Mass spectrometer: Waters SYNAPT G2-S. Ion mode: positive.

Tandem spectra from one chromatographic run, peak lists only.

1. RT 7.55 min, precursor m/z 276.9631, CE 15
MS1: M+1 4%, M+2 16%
BEGIN PEAKS
128.0622 / 6
129.0703 / 5
133.0219 / 3
152.0610 / 5
171.0347 / 11
173.0499 / 10
183.0375 / 4
201.0467 / 100
202.0453 / 8
202.0514 / 7
END PEAKS

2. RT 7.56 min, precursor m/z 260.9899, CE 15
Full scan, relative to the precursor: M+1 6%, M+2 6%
BEGIN PEAKS
105.0729 / 85
113.0090 / 100
118.9205 / 60
143.0148 / 61
147.1214 / 88
168.1036 / 61
172.1326 / 79
187.0598 / 64
217.0542 / 88
259.2313 / 61
END PEAKS

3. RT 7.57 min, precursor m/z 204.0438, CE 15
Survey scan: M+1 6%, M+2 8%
BEGIN PEAKS
101.0181 / 100
119.9188 / 100
122.9169 / 94
137.1277 / 83
138.0546 / 67
144.9826 / 83
146.8914 / 67
147.0121 / 89
152.0603 / 83
193.1485 / 86
END PEAKS

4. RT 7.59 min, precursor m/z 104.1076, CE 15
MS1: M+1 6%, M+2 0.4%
BEGIN PEAKS
100.1562 / 3
101.7878 / 2
104.1069 / 100
END PEAKS

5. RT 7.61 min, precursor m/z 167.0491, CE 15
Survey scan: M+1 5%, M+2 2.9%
BEGIN PEAKS
103.0065 / 53
114.0580 / 40
124.0623 / 53
124.1134 / 73
141.0673 / 50
150.0233 / 53
152.0697 / 42
155.0333 / 100
167.0497 / 87
END PEAKS

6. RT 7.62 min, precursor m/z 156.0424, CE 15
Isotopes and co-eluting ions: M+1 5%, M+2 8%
BEGIN PEAKS
141.0664 / 100
END PEAKS

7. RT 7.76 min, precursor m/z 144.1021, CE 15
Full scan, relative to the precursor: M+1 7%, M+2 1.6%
BEGIN PEAKS
101.0496 / 32
118.9166 / 16
144.1053 / 100
END PEAKS

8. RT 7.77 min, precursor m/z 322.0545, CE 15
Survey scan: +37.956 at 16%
BEGIN PEAKS
120.9429 / 61
126.0232 / 68
154.9318 / 51
181.0517 / 54
192.1035 / 100
201.1408 / 69
231.1792 / 49
235.1370 / 53
236.0907 / 61
281.0503 / 93
END PEAKS

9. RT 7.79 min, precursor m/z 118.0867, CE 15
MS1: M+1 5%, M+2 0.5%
BEGIN PEAKS
102.0903 / 1
103.0571 / 1
108.9040 / 1
118.0871 / 100
END PEAKS

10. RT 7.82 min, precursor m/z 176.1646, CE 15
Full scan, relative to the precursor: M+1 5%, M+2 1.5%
BEGIN PEAKS
115.0556 / 84
131.0705 / 80
135.0930 / 56
139.8242 / 95
146.0570 / 64
149.0462 / 64
150.0481 / 68
162.0882 / 100
END PEAKS

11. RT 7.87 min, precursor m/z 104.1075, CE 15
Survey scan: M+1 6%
BEGIN PEAKS
100.1907 / 9
104.1072 / 100
104.1115 / 27
END PEAKS

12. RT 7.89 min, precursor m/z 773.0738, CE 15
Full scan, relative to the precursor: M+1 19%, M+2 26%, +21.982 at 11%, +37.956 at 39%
BEGIN PEAKS
148.0044 / 100
149.9984 / 3
273.0186 / 59
275.0144 / 4
398.0330 / 48
399.0313 / 3
400.0316 / 5
523.0469 / 16
524.0503 / 2
525.0424 / 4
END PEAKS

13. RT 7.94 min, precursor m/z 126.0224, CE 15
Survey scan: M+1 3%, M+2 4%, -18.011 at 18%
BEGIN PEAKS
107.9923 / 22
109.0735 / 26
109.0775 / 39
126.0196 / 100
END PEAKS

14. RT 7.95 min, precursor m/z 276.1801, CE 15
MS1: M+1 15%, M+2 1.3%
BEGIN PEAKS
110.0627 / 3
115.0748 / 8
128.0629 / 5
144.1025 / 5
171.0358 / 19
173.0573 / 14
174.0555 / 3
183.0373 / 6
201.0467 / 100
202.0506 / 12
END PEAKS

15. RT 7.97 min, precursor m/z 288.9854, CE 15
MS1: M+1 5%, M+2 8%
BEGIN PEAKS
109.0780 / 6
119.0516 / 4
120.9265 / 5
147.0538 / 4
161.0707 / 8
163.9684 / 100
181.9767 / 4
191.1410 / 4
202.1257 / 4
288.9846 / 4
END PEAKS

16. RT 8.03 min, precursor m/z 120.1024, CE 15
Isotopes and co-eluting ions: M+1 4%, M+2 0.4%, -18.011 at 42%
BEGIN PEAKS
102.0922 / 100
120.1020 / 20
END PEAKS

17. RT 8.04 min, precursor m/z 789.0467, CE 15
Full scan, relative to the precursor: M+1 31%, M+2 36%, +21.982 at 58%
BEGIN PEAKS
163.9780 / 100
288.9863 / 56
290.9837 / 6
290.9908 / 6
413.9944 / 43
414.0052 / 55
415.0038 / 7
415.9967 / 17
539.0176 / 31
541.0173 / 11
END PEAKS

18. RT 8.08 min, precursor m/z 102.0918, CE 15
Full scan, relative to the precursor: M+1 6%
BEGIN PEAKS
102.0911 / 100
END PEAKS

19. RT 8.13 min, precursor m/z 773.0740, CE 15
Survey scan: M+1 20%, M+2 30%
BEGIN PEAKS
148.0045 / 100
273.0182 / 59
274.0203 / 6
275.0175 / 5
398.0320 / 63
399.0340 / 7
400.0291 / 7
523.0463 / 25
524.0462 / 4
525.0448 / 4
END PEAKS

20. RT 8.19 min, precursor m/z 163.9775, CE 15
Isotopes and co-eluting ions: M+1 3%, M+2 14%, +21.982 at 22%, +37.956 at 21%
BEGIN PEAKS
109.0620 / 10
109.0664 / 8
110.0707 / 10
119.0494 / 100
120.0550 / 25
123.0438 / 31
125.0505 / 11
137.0599 / 20
137.0829 / 10
146.0583 / 13
END PEAKS

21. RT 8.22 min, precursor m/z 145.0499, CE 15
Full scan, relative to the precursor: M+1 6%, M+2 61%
BEGIN PEAKS
113.0309 / 28
118.0414 / 13
119.0491 / 100
120.0529 / 14
END PEAKS

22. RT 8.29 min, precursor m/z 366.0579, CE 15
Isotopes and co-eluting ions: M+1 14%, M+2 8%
BEGIN PEAKS
129.0714 / 24
129.1020 / 41
139.1249 / 24
148.0886 / 34
162.0720 / 24
179.1525 / 30
201.9312 / 33
243.1583 / 28
252.1655 / 24
324.3224 / 100
END PEAKS

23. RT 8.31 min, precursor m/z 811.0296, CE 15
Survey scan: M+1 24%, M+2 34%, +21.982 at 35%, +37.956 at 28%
BEGIN PEAKS
185.9595 / 100
187.9572 / 10
310.9726 / 70
311.9800 / 4
312.9706 / 6
435.9860 / 46
436.9888 / 7
437.9829 / 6
560.9988 / 5
561.0107 / 5
END PEAKS

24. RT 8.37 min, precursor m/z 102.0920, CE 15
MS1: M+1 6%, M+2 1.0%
BEGIN PEAKS
102.0911 / 100
END PEAKS

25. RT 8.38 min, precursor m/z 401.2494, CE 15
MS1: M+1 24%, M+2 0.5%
BEGIN PEAKS
107.0611 / 7
110.0718 / 8
122.0718 / 100
123.0774 / 14
124.0859 / 6
137.0856 / 7
149.0802 / 8
154.0458 / 7
175.1192 / 7
243.0919 / 8
END PEAKS

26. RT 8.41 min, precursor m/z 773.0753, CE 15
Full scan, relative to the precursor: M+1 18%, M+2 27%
BEGIN PEAKS
148.0045 / 100
150.0008 / 3
273.0183 / 56
274.0201 / 3
275.0160 / 5
398.0324 / 47
399.0339 / 5
400.0278 / 6
523.0463 / 18
525.0427 / 4
END PEAKS

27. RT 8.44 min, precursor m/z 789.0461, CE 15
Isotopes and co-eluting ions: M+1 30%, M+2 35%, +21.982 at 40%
BEGIN PEAKS
163.9781 / 100
164.9807 / 7
165.9756 / 9
288.9894 / 63
290.9834 / 5
414.0014 / 83
415.0063 / 10
415.9996 / 13
539.0219 / 18
541.0153 / 6
END PEAKS

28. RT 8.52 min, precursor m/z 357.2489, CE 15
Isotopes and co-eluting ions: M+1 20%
BEGIN PEAKS
136.0625 / 74
142.0868 / 15
179.1179 / 22
198.1028 / 18
212.1183 / 19
229.1548 / 76
268.2993 / 18
272.1388 / 34
332.1573 / 21
357.2478 / 100
END PEAKS

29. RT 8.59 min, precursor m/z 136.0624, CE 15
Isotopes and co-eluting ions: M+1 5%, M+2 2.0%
BEGIN PEAKS
109.0235 / 15
110.0364 / 17
119.0327 / 24
119.0373 / 100
136.0616 / 65
136.0661 / 14
END PEAKS

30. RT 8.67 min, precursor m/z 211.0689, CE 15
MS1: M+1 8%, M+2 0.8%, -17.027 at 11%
BEGIN PEAKS
111.0759 / 5
112.1136 / 10
125.0009 / 100
136.0077 / 3
136.1129 / 4
137.0729 / 4
138.1263 / 7
139.0865 / 4
141.1505 / 5
166.0633 / 4
END PEAKS

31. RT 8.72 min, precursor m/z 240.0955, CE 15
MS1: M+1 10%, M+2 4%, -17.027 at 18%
BEGIN PEAKS
120.0130 / 48
121.0773 / 84
138.0656 / 32
152.0589 / 38
154.0849 / 45
166.0935 / 31
181.0806 / 37
196.0996 / 100
197.1056 / 37
207.1151 / 73
END PEAKS

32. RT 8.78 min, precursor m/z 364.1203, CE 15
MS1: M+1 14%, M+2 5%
BEGIN PEAKS
122.0689 / 6
124.0368 / 13
134.9354 / 33
143.0316 / 98
244.0786 / 100
245.0814 / 11
307.2708 / 5
324.9827 / 5
326.9630 / 7
364.1225 / 68
END PEAKS

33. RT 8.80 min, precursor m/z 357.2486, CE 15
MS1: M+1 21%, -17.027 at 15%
BEGIN PEAKS
179.1175 / 18
199.0850 / 26
213.1029 / 27
229.1557 / 47
255.1116 / 76
268.2979 / 17
273.1207 / 57
283.1062 / 30
301.1180 / 28
357.2489 / 100
END PEAKS

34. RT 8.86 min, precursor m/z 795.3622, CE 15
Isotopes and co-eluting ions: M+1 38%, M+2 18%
BEGIN PEAKS
635.3134 / 5
663.3089 / 5
681.3194 / 10
682.3188 / 2
706.3506 / 8
707.3495 / 2
778.3345 / 21
779.3374 / 7
780.3348 / 4
795.3610 / 100
END PEAKS

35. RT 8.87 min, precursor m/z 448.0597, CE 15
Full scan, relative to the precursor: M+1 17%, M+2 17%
BEGIN PEAKS
103.0562 / 12
120.0835 / 12
121.0836 / 10
268.0404 / 9
285.0861 / 13
289.1109 / 10
318.1407 / 9
351.1657 / 11
392.0671 / 11
448.0586 / 100
END PEAKS

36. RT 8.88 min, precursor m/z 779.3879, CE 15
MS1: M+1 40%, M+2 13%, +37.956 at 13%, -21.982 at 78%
BEGIN PEAKS
377.2146 / 5
490.2984 / 6
619.3411 / 20
647.3326 / 10
665.3452 / 11
690.3775 / 10
691.3847 / 5
762.3600 / 26
763.3648 / 12
779.3862 / 100
END PEAKS

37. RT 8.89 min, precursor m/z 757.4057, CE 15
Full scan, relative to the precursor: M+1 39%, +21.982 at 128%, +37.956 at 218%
BEGIN PEAKS
185.0925 / 45
221.0841 / 34
256.1653 / 31
281.0503 / 92
282.0516 / 25
284.1597 / 100
341.0174 / 41
383.2230 / 28
383.2325 / 28
384.2309 / 23
END PEAKS

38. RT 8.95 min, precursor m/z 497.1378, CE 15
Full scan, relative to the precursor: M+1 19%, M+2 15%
BEGIN PEAKS
127.0324 / 6
164.9886 / 23
180.9836 / 13
186.1063 / 22
208.9774 / 5
209.0386 / 6
224.0621 / 7
268.0514 / 100
269.0542 / 10
270.0494 / 10
END PEAKS

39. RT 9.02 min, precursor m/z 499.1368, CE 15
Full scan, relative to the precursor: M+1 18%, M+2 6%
BEGIN PEAKS
164.9885 / 23
166.9858 / 34
180.9832 / 20
182.9824 / 10
186.1061 / 41
187.1064 / 11
268.0506 / 90
269.0492 / 23
269.0554 / 31
270.0486 / 100
END PEAKS

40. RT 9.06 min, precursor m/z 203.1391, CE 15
BEGIN PEAKS
111.0217 / 85
126.0222 / 44
136.8400 / 33
144.0643 / 100
152.0158 / 25
157.0927 / 24
158.1268 / 84
166.1664 / 36
185.0967 / 43
203.1382 / 77
END PEAKS

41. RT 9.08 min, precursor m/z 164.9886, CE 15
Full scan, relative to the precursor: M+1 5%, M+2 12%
BEGIN PEAKS
113.0160 / 15
120.0756 / 14
123.0896 / 28
124.0219 / 20
127.0312 / 41
137.0826 / 35
139.0584 / 23
151.0352 / 19
151.0993 / 100
152.0618 / 20
END PEAKS

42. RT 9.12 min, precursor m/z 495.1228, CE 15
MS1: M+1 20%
BEGIN PEAKS
164.9887 / 46
180.9835 / 17
186.1065 / 28
207.0224 / 38
224.0619 / 16
268.0514 / 100
304.9922 / 48
320.9868 / 41
392.0598 / 25
408.0554 / 30
END PEAKS

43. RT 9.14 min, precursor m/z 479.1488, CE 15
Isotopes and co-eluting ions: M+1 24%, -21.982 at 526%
BEGIN PEAKS
149.0153 / 64
165.0103 / 22
186.1035 / 20
191.0489 / 65
208.0878 / 25
252.0777 / 63
289.0187 / 100
305.0119 / 68
376.0845 / 25
392.0816 / 23
END PEAKS

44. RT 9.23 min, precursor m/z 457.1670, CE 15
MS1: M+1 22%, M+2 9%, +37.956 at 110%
BEGIN PEAKS
113.1075 / 11
126.0265 / 6
127.0321 / 8
184.0900 / 100
185.0967 / 32
186.0874 / 6
186.1069 / 8
310.1122 / 13
326.1100 / 10
366.4074 / 5
END PEAKS

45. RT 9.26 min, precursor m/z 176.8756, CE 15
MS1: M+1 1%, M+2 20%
BEGIN PEAKS
101.1341 / 61
116.0612 / 75
119.0981 / 49
120.0806 / 78
151.1215 / 70
163.0234 / 97
165.1060 / 100
166.0183 / 76
170.1265 / 76
176.8768 / 68
END PEAKS

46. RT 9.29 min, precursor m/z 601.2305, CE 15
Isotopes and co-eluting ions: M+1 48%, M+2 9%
BEGIN PEAKS
176.8743 / 100
176.8791 / 26
178.8755 / 27
250.8077 / 19
297.9724 / 14
470.1814 / 16
512.1611 / 16
553.1722 / 16
583.2730 / 30
601.2300 / 39
END PEAKS

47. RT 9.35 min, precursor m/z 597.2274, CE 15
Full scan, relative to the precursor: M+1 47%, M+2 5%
BEGIN PEAKS
110.0709 / 6
123.0818 / 6
167.0803 / 6
176.8753 / 100
178.8769 / 11
281.8987 / 9
404.1025 / 6
511.9555 / 5
597.2216 / 24
597.2351 / 9
END PEAKS

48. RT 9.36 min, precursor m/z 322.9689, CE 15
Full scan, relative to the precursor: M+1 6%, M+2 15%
BEGIN PEAKS
123.0469 / 26
186.2317 / 36
208.0312 / 28
214.0857 / 34
225.0409 / 43
230.9236 / 56
236.9711 / 26
252.8159 / 100
265.1316 / 30
290.1549 / 29
END PEAKS

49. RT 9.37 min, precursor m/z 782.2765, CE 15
BEGIN PEAKS
176.8753 / 100
178.8738 / 10
184.0739 / 4
272.9044 / 4
524.7485 / 4
525.1287 / 4
588.7599 / 6
728.5131 / 4
728.5284 / 5
782.2748 / 64
END PEAKS

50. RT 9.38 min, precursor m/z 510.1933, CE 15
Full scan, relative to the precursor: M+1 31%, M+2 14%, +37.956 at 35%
BEGIN PEAKS
176.8751 / 100
177.8789 / 2
178.8732 / 28
185.0986 / 10
253.1125 / 3
281.1030 / 4
314.7846 / 4
END PEAKS

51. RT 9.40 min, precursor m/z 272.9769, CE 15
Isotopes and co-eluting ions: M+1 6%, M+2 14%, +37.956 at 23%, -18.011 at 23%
BEGIN PEAKS
144.1022 / 100
168.8379 / 48
176.9388 / 59
200.9522 / 93
239.1328 / 51
246.8482 / 47
253.8407 / 47
256.8842 / 46
263.9999 / 50
267.9536 / 46
END PEAKS

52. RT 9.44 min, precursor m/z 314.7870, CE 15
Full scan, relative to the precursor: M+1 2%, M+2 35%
BEGIN PEAKS
176.8756 / 100
178.8734 / 10
END PEAKS

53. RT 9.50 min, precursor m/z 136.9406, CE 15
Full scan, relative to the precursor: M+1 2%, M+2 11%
BEGIN PEAKS
109.6655 / 61
119.0387 / 100
END PEAKS

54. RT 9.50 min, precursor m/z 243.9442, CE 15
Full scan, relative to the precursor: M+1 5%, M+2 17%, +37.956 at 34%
BEGIN PEAKS
110.0726 / 68
156.0792 / 64
156.1747 / 100
171.0885 / 93
175.1097 / 57
END PEAKS

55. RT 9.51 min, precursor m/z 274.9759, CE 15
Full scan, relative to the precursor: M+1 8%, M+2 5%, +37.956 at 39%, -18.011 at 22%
BEGIN PEAKS
123.0018 / 5
124.1101 / 5
128.0643 / 8
154.0767 / 6
173.0546 / 11
176.8798 / 5
177.0582 / 6
183.0362 / 6
201.0469 / 100
219.0577 / 6
END PEAKS

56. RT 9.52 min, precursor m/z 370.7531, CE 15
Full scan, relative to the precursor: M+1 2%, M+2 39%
BEGIN PEAKS
176.8757 / 100
178.8734 / 12
END PEAKS

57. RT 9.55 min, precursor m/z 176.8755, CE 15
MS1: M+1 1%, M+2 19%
BEGIN PEAKS
104.1319 / 11
104.9179 / 19
121.9826 / 16
131.8609 / 13
133.1419 / 16
137.1050 / 10
142.0577 / 14
142.0894 / 13
153.8293 / 13
176.8765 / 100
END PEAKS

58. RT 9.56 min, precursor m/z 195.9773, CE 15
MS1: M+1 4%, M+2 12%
BEGIN PEAKS
138.9494 / 58
160.1459 / 44
171.0776 / 100
171.1057 / 76
END PEAKS

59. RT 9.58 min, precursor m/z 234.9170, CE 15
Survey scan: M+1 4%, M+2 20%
BEGIN PEAKS
121.9147 / 34
130.0650 / 78
188.0340 / 37
221.2026 / 100
END PEAKS

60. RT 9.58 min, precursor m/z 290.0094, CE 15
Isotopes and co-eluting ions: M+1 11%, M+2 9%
BEGIN PEAKS
138.0908 / 100
174.0831 / 95
174.8269 / 54
176.1201 / 38
195.9771 / 59
233.0108 / 49
250.9692 / 46
END PEAKS

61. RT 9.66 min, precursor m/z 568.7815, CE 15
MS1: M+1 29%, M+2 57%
BEGIN PEAKS
176.8752 / 100
178.8738 / 22
314.7831 / 2
END PEAKS

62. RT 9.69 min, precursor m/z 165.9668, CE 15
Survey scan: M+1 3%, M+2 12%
BEGIN PEAKS
102.9466 / 54
110.9573 / 64
112.0213 / 55
117.9666 / 77
118.9825 / 100
131.9651 / 57
134.9921 / 67
153.1218 / 77
154.8856 / 84
163.0383 / 54
END PEAKS

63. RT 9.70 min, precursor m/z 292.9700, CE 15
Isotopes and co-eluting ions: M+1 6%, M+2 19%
BEGIN PEAKS
117.9895 / 10
120.1127 / 11
165.9644 / 100
165.9717 / 25
167.9714 / 27
212.1239 / 19
223.9239 / 12
239.1098 / 18
255.1656 / 10
274.1304 / 12
END PEAKS

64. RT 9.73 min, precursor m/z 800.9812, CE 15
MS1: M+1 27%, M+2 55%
BEGIN PEAKS
165.9669 / 5
176.8761 / 100
178.8742 / 18
250.9111 / 3
314.7857 / 17
412.7631 / 10
452.6971 / 12
454.6966 / 4
507.0516 / 3
701.9792 / 5
END PEAKS

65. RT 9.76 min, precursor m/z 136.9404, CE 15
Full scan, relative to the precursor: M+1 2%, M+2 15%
BEGIN PEAKS
113.9985 / 21
119.0365 / 100
120.0325 / 11
END PEAKS

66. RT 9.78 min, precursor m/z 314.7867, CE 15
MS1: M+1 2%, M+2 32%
BEGIN PEAKS
176.8751 / 100
178.8742 / 25
END PEAKS

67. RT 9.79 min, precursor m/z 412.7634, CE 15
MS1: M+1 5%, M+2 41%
BEGIN PEAKS
176.8757 / 100
177.8798 / 2
178.8742 / 17
END PEAKS

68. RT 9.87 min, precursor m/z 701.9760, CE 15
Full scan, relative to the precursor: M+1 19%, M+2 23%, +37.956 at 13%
BEGIN PEAKS
132.0384 / 4
176.8773 / 49
178.8745 / 20
250.9121 / 5
271.1737 / 4
316.9538 / 3
334.9731 / 9
452.6921 / 4
658.3578 / 4
701.9761 / 100
END PEAKS

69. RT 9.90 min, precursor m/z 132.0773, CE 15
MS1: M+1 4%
BEGIN PEAKS
101.9951 / 77
104.9564 / 33
107.9986 / 24
109.1121 / 27
118.0090 / 28
119.0899 / 34
120.8498 / 35
123.9732 / 35
126.0772 / 37
132.0782 / 100
END PEAKS

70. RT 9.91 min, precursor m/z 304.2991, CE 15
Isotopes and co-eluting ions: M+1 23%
BEGIN PEAKS
121.9144 / 5
135.9542 / 7
165.0737 / 6
192.0695 / 6
212.2378 / 100
213.2421 / 27
229.0461 / 8
250.9659 / 11
266.9998 / 7
304.2985 / 57
END PEAKS

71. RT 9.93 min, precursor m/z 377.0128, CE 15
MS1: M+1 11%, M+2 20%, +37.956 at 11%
BEGIN PEAKS
125.0173 / 67
136.0663 / 67
185.0917 / 69
186.1005 / 100
207.9898 / 73
240.2327 / 76
243.9175 / 75
255.2493 / 57
274.0290 / 59
303.0545 / 69
END PEAKS

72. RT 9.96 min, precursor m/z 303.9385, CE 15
BEGIN PEAKS
188.1078 / 6
194.2021 / 6
205.1671 / 6
212.2376 / 100
213.2396 / 10
213.2453 / 6
238.9393 / 7
239.7752 / 7
243.9181 / 7
288.1478 / 6
END PEAKS

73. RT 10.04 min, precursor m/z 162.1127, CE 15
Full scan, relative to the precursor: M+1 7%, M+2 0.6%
BEGIN PEAKS
102.0085 / 8
102.0908 / 56
103.0402 / 100
103.0787 / 6
103.0938 / 3
103.9045 / 3
108.0469 / 6
148.8983 / 3
155.8389 / 3
162.1112 / 83
END PEAKS

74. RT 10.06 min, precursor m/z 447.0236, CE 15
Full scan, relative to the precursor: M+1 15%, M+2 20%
BEGIN PEAKS
117.1018 / 8
130.0477 / 11
166.0877 / 11
193.9954 / 8
262.9108 / 7
276.1712 / 7
279.9520 / 12
320.0065 / 9
356.3811 / 9
447.0227 / 100
END PEAKS

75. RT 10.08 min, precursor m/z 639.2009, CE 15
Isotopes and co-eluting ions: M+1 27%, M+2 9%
BEGIN PEAKS
122.0717 / 30
253.1104 / 14
263.0978 / 16
412.1447 / 36
429.1718 / 32
523.2146 / 28
541.2234 / 100
542.2258 / 17
639.1930 / 47
639.2086 / 31
END PEAKS

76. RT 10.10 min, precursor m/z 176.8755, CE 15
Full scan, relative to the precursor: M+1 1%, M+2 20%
BEGIN PEAKS
101.0799 / 51
102.0937 / 76
121.0755 / 36
130.1264 / 100
132.0632 / 60
132.1411 / 43
134.9163 / 41
154.8433 / 84
165.1386 / 32
176.8716 / 52
END PEAKS

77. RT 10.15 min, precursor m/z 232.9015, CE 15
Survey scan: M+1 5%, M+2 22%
BEGIN PEAKS
106.0422 / 81
121.9181 / 52
131.0305 / 50
134.0598 / 64
161.0840 / 90
171.0885 / 100
173.0503 / 69
174.1305 / 64
179.1073 / 69
179.1190 / 71
END PEAKS

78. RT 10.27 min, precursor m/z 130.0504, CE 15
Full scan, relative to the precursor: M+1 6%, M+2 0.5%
BEGIN PEAKS
102.0544 / 33
107.3093 / 20
117.2371 / 17
130.0507 / 100
END PEAKS

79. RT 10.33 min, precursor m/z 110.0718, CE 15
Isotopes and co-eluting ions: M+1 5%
BEGIN PEAKS
100.1676 / 23
100.4540 / 30
101.0418 / 19
101.5631 / 33
102.7594 / 52
104.6105 / 19
105.6458 / 31
107.0553 / 31
107.1590 / 17
110.0707 / 100
END PEAKS

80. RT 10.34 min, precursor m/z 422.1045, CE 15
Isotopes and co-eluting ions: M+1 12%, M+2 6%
BEGIN PEAKS
115.0533 / 8
116.0170 / 12
162.0191 / 8
172.0766 / 10
190.0882 / 14
244.1132 / 11
248.8942 / 22
405.0959 / 11
406.3112 / 9
422.1043 / 100
END PEAKS

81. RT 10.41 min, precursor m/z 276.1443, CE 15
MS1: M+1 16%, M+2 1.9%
BEGIN PEAKS
109.0687 / 6
122.0718 / 12
154.0779 / 6
159.0916 / 6
171.0356 / 19
173.0495 / 13
183.1463 / 6
183.1525 / 6
201.0465 / 100
202.0494 / 9
END PEAKS

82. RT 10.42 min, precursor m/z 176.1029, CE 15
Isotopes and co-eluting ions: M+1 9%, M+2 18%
BEGIN PEAKS
101.0232 / 98
103.0952 / 45
107.0694 / 81
130.0991 / 100
132.0834 / 80
135.0459 / 86
137.0854 / 45
141.0187 / 57
148.0716 / 52
158.0896 / 70
END PEAKS

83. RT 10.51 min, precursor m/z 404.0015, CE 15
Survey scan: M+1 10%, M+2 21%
BEGIN PEAKS
111.0039 / 15
117.1019 / 22
146.1186 / 17
174.9796 / 15
216.0893 / 20
234.1064 / 16
285.1661 / 19
361.0261 / 15
387.2505 / 31
404.0032 / 100
END PEAKS

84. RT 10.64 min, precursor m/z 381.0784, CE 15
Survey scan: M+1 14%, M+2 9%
BEGIN PEAKS
134.0286 / 21
136.0589 / 21
136.0628 / 100
176.0567 / 31
184.0910 / 21
242.0852 / 24
321.0158 / 42
324.9939 / 21
336.3018 / 23
344.4073 / 22
END PEAKS

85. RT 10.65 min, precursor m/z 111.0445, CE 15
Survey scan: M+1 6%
BEGIN PEAKS
110.0725 / 43
110.2683 / 100
END PEAKS

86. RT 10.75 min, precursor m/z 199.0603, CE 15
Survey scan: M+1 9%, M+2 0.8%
BEGIN PEAKS
107.0621 / 55
112.0748 / 96
112.9090 / 53
113.1087 / 49
138.9494 / 43
156.0763 / 51
156.9787 / 66
157.0636 / 100
174.0490 / 51
177.8790 / 81
END PEAKS

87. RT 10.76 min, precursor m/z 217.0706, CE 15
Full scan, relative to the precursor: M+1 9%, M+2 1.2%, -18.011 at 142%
BEGIN PEAKS
105.0357 / 88
106.8842 / 69
112.0768 / 86
130.1247 / 100
144.0787 / 53
149.0742 / 53
158.1048 / 43
174.0773 / 45
202.0960 / 71
204.0535 / 64
END PEAKS

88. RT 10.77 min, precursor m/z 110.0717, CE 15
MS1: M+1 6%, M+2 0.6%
BEGIN PEAKS
105.7034 / 100
110.0715 / 100
END PEAKS

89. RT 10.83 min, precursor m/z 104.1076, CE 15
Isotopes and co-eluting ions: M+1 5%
BEGIN PEAKS
104.1066 / 100
END PEAKS

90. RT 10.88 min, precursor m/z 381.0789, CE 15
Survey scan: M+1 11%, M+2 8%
BEGIN PEAKS
106.0499 / 64
121.1584 / 100
138.0553 / 79
155.1252 / 83
173.0699 / 69
184.0881 / 81
188.1059 / 77
234.2237 / 86
258.2187 / 64
288.2978 / 95
END PEAKS

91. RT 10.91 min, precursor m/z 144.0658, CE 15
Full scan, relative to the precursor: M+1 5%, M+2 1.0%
BEGIN PEAKS
108.7720 / 22
109.0298 / 40
144.0663 / 100
END PEAKS

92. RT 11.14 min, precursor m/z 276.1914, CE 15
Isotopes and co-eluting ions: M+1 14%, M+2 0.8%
BEGIN PEAKS
102.0906 / 11
128.0655 / 11
129.0685 / 5
133.0218 / 8
154.0798 / 7
171.0350 / 14
173.0523 / 18
183.0364 / 7
201.0455 / 100
221.0167 / 17
END PEAKS

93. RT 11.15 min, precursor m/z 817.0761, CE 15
BEGIN PEAKS
164.9293 / 72
709.6112 / 85
729.6696 / 80
758.3201 / 76
770.3803 / 70
779.3508 / 100
788.6088 / 81
794.8400 / 67
801.9197 / 86
807.6020 / 75
END PEAKS

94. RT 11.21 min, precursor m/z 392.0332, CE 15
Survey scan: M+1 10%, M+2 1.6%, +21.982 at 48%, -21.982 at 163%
BEGIN PEAKS
124.9382 / 72
128.9541 / 3
142.9479 / 16
180.0269 / 11
256.9789 / 13
290.0851 / 44
291.0866 / 3
374.0229 / 100
375.0253 / 10
392.0338 / 50
END PEAKS

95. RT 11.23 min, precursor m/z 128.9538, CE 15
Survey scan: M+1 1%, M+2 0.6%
BEGIN PEAKS
102.9063 / 100
102.9195 / 46
103.9223 / 53
118.9753 / 81
END PEAKS

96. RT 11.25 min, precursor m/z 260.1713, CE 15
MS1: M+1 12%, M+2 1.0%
BEGIN PEAKS
112.0883 / 3
115.0854 / 4
116.0711 / 4
158.0939 / 4
164.9308 / 7
172.1072 / 2
173.0949 / 3
186.9119 / 100
203.1506 / 2
215.1398 / 8
END PEAKS

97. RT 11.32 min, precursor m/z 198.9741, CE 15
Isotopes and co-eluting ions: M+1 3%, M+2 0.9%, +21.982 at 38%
BEGIN PEAKS
110.0455 / 57
110.9160 / 48
111.0069 / 65
122.0702 / 100
137.9644 / 81
146.9528 / 42
157.0334 / 39
166.1220 / 39
169.8258 / 40
177.9510 / 44
END PEAKS

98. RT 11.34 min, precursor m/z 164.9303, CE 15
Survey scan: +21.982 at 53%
BEGIN PEAKS
102.0901 / 100
150.1274 / 91
161.7849 / 77
164.9302 / 95
END PEAKS

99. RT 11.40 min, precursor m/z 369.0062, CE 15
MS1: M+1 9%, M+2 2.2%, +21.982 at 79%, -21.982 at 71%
BEGIN PEAKS
124.9376 / 58
128.9545 / 40
142.9498 / 100
186.9118 / 46
206.9418 / 39
241.1548 / 44
252.9988 / 17
256.9807 / 76
286.9897 / 17
369.0067 / 24
END PEAKS

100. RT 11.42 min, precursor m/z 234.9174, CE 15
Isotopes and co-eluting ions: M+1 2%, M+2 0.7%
BEGIN PEAKS
103.0086 / 6
104.9921 / 16
107.0603 / 4
128.9543 / 100
132.0138 / 4
133.0728 / 5
134.1230 / 10
164.9288 / 23
164.9352 / 4
172.0374 / 3
END PEAKS

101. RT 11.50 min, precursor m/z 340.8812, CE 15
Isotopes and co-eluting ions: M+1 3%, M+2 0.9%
BEGIN PEAKS
128.9541 / 26
162.1159 / 5
164.9316 / 14
184.0709 / 4
186.9119 / 100
226.8999 / 8
240.2288 / 11
241.2380 / 5
264.0962 / 4
264.1020 / 5
END PEAKS

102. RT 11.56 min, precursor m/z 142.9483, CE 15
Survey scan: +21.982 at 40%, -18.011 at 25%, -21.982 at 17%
BEGIN PEAKS
112.0213 / 100
114.9644 / 81
END PEAKS

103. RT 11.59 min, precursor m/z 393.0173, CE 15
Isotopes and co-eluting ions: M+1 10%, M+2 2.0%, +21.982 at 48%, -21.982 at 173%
BEGIN PEAKS
124.9378 / 31
142.9484 / 79
159.0277 / 27
181.0098 / 100
182.0118 / 7
238.9704 / 4
256.9793 / 52
257.9832 / 3
291.0695 / 7
393.0181 / 16
END PEAKS

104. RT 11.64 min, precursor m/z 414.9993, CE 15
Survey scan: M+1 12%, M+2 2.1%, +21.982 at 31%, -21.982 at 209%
BEGIN PEAKS
130.0478 / 3
164.9298 / 37
169.0967 / 3
181.0101 / 100
202.9921 / 9
278.9623 / 3
313.0499 / 36
314.0519 / 5
326.9607 / 4
414.9939 / 7
END PEAKS

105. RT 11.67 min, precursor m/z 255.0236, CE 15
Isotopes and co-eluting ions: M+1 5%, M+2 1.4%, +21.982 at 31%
BEGIN PEAKS
103.9736 / 28
120.9665 / 48
132.9600 / 25
145.8557 / 40
174.1471 / 26
175.0565 / 34
175.0614 / 51
179.0401 / 36
186.9123 / 100
255.0214 / 55
END PEAKS

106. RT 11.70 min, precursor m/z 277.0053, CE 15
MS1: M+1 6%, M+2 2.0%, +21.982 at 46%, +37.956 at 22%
BEGIN PEAKS
124.9388 / 8
130.0506 / 7
153.0701 / 6
173.0524 / 12
183.0368 / 7
201.0478 / 100
202.0508 / 10
258.9930 / 15
258.9997 / 10
265.0269 / 5
END PEAKS

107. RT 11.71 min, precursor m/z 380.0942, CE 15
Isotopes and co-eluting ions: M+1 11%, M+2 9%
BEGIN PEAKS
128.9563 / 75
164.9274 / 100
164.9327 / 62
186.9156 / 41
262.1424 / 41
283.1166 / 44
298.9867 / 55
301.1172 / 41
346.1492 / 47
380.0923 / 45
END PEAKS

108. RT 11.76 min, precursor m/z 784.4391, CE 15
BEGIN PEAKS
130.0860 / 4
184.0756 / 4
238.1167 / 4
302.1290 / 5
357.2448 / 8
359.1554 / 9
525.0972 / 4
725.3140 / 4
725.4943 / 4
784.4386 / 100
END PEAKS

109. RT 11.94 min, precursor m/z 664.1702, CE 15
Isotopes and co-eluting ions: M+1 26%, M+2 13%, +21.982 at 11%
BEGIN PEAKS
177.0331 / 10
231.0434 / 12
293.0986 / 32
437.1511 / 100
438.1542 / 18
439.1492 / 9
535.1275 / 13
566.1934 / 52
567.1964 / 13
664.1694 / 25
END PEAKS

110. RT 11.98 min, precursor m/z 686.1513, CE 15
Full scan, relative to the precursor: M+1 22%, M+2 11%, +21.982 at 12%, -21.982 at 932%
BEGIN PEAKS
315.0804 / 47
347.0803 / 15
403.0710 / 16
413.0567 / 32
429.1229 / 14
459.1334 / 65
557.1093 / 64
588.1752 / 54
589.1760 / 14
686.1518 / 100
END PEAKS

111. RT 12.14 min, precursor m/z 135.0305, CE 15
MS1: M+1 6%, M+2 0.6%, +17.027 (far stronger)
BEGIN PEAKS
110.0355 / 41
119.0327 / 29
119.0372 / 100
END PEAKS

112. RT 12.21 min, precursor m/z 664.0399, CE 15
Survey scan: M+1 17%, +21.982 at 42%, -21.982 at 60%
BEGIN PEAKS
147.0921 / 100
293.0996 / 15
314.9623 / 25
359.1020 / 12
437.1421 / 16
437.1521 / 55
438.1521 / 13
450.0174 / 12
535.1256 / 14
566.1934 / 26
END PEAKS

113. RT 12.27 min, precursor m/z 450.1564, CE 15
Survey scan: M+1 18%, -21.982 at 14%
BEGIN PEAKS
136.0606 / 11
203.1519 / 15
214.0721 / 10
234.9969 / 11
266.9433 / 20
314.9627 / 100
331.0991 / 73
332.1913 / 25
334.0299 / 24
450.1511 / 13
END PEAKS

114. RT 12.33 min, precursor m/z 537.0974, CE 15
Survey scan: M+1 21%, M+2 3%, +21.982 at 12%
BEGIN PEAKS
136.0620 / 100
137.0645 / 7
177.0334 / 7
231.0422 / 6
261.1278 / 10
293.0985 / 10
428.0369 / 6
437.1509 / 23
507.9959 / 4
508.0074 / 5
END PEAKS

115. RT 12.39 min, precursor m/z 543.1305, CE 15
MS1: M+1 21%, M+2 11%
BEGIN PEAKS
112.0863 / 2
129.1028 / 3
136.0625 / 3
181.0938 / 3
226.1557 / 2
227.1929 / 3
330.0652 / 3
524.6031 / 3
529.2672 / 2
543.1320 / 100
END PEAKS

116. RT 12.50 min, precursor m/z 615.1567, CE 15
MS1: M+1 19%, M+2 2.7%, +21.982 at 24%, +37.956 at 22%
BEGIN PEAKS
130.0504 / 17
131.0459 / 21
177.0332 / 23
185.0379 / 25
231.0435 / 100
232.0464 / 41
233.0405 / 38
355.0738 / 17
356.0761 / 19
357.0710 / 33
END PEAKS

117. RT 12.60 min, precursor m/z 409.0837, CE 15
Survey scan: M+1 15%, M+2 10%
BEGIN PEAKS
111.0023 / 6
113.0170 / 6
139.0325 / 16
153.0665 / 10
185.0378 / 56
199.0727 / 9
231.0431 / 100
232.0457 / 7
233.0377 / 5
288.1906 / 5
END PEAKS

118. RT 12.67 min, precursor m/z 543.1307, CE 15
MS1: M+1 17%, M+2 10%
BEGIN PEAKS
122.1476 / 1
144.1164 / 1
270.6984 / 1
543.1308 / 100
END PEAKS
